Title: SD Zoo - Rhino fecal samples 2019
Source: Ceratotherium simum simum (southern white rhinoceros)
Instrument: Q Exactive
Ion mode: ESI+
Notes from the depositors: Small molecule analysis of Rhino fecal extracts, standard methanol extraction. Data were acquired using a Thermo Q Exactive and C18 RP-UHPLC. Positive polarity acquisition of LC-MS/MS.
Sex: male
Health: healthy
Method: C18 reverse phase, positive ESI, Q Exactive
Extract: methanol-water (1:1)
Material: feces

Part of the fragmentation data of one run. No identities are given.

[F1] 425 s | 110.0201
mz=97.010 int=5
mz=96.009 int=12
mz=90.948 int=3
mz=88.004 int=4
mz=87.004 int=100
mz=86.007 int=4
mz=81.070 int=4
mz=79.055 int=2
mz=77.999 int=9
mz=72.937 int=3
mz=67.055 int=4

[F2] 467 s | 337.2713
mz=337.272 int=100
mz=151.168 int=6
mz=146.145 int=6
mz=71.074 int=4
mz=64.978 int=23

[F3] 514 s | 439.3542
mz=439.355 int=100
mz=202.792 int=6
mz=194.902 int=6
mz=123.042 int=7
mz=57.936 int=5

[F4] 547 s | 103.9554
mz=76.522 int=5
mz=62.930 int=100
mz=58.066 int=9
mz=50.326 int=4

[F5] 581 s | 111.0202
mz=96.017 int=53
mz=93.070 int=85
mz=83.086 int=72
mz=69.045 int=100

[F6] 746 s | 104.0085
mz=99.003 int=9
mz=97.008 int=100
mz=84.960 int=3
mz=78.997 int=17
mz=60.987 int=6
